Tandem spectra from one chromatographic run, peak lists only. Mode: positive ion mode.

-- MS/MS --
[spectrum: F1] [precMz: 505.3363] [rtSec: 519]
#m/e  norm. int.
243.134  9999
253.144  9802
312.997  9605
371.162  9409
499.956  9409
251.160  8818
503.324  8629
405.147  8432
165.130  8235
502.415  8235
467.312  8039
241.155  7842
309.216  7842
237.135  7255
402.395  7255
230.180  6862
503.393  6862
411.247  6468

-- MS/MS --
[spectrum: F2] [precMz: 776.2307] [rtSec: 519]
#m/e  norm. int.
355.069  9999
281.054  9291
299.062  7294
359.025  7294
225.041  6235
341.025  5117
429.087  4646
356.067  4470
223.065  4294
342.029  3881
295.769  3706
285.015  3589
697.801  3589
325.012  3352
435.957  3293
473.987  3293
285.996  3176
325.044  3176

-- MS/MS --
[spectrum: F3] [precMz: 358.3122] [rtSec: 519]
#m/e  norm. int.
203.124  9999
358.310  9296
98.955  7607
149.089  7323
154.083  6899
172.113  6762
333.822  6762
238.160  6620
328.281  6337
331.137  6337
342.281  6196
146.098  6054
196.176  5912
343.283  5912
132.087  5776
291.156  5776
184.891  5493
283.142  5493

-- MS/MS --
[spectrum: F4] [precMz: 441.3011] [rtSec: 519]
#m/e  norm. int.
211.032  9999
200.053  9176
168.087  8848
254.114  8848
138.157  8029
371.158  7865
269.133  7373
166.997  7209
318.688  7209
328.231  7046
438.350  6882
117.079  6718
358.198  6718
372.228  6718
184.886  6554
279.158  6554
406.430  6554
283.266  6226

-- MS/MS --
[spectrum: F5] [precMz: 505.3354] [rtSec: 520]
#m/e  norm. int.
505.338  9999
97.070  2015
502.375  1938
324.976  1821
174.130  1744
233.946  1705
371.181  1705
503.297  1705
185.891  1666
204.144  1666
337.286  1628
167.997  1589
461.364  1589
472.831  1589
135.119  1550
226.952  1550
237.991  1550
485.487  1550

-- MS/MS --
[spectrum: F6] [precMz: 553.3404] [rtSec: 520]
#m/e  norm. int.
497.279  9999
551.354  2937
550.630  2649
498.282  2185
441.498  1457
499.290  1214
158.964  1148
174.132  1126
551.635  1126
249.104  1081
256.254  1081
298.345  1081
74.049  1016
412.321  994
155.073  971
200.168  971
499.317  971
523.438  971

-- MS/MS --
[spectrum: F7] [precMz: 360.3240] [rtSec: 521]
#m/e  norm. int.
343.273  9999
358.308  9467
188.090  7734
226.958  6933
158.962  6533
120.083  6132
330.279  6132
149.119  6000
59.958  5864
358.371  5864
171.094  5732
212.106  5732
290.189  5732
218.078  5600
358.138  5468
276.150  5331
334.150  5200
201.084  5068

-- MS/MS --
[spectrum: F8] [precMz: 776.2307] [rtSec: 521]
#m/e  norm. int.
223.063  9999
225.044  7953
355.072  7714
285.010  7475
299.065  7382
266.999  5761
149.048  5571
341.022  4809
359.036  4714
281.053  4665
147.069  4570
287.025  4523
286.010  3762
360.037  3523
473.667  3142
429.100  3095
430.093  3047
371.096  2951

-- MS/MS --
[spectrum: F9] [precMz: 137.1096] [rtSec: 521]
#m/e  norm. int.
120.077  9999
106.065  7875
124.071  3374
121.085  3061
122.090  2812
107.074  2500
123.091  2312
134.096  2125

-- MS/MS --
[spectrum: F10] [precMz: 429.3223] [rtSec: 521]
#m/e  norm. int.
161.132  9999
427.344  9793
129.985  9389
337.663  9389
121.101  9183
311.294  9183
135.061  8569
301.230  8569
90.976  8161
187.073  8161
197.139  8161
340.180  8161
411.344  7959
163.152  7753
152.079  7143
247.219  7143
315.188  7143
345.191  6937

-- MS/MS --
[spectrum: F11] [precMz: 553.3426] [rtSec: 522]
#m/e  norm. int.
497.276  9999
441.217  4880
498.282  3564
551.358  1752
499.285  1435
550.621  1072
442.216  1042
222.118  936
172.072  922
443.227  891
386.150  876
199.100  815
270.317  815
309.122  801
496.008  801
227.135  785
156.091  770
214.157  770

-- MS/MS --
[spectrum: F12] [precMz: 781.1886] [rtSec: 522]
#m/e  norm. int.
781.183  9999
285.013  2168
779.518  1699
224.066  1484
227.036  1387
301.055  1367
223.061  1348
357.064  1348
356.076  1328
349.706  1250
254.114  1172
281.044  1152
303.054  1133
361.032  1113
150.046  1055
525.361  1055
777.562  1055
778.838  1035

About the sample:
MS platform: maXis
Extract: methanol
Run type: standard
Dose: 10 µM
Dataset: NIH Pharmacologically Active Library
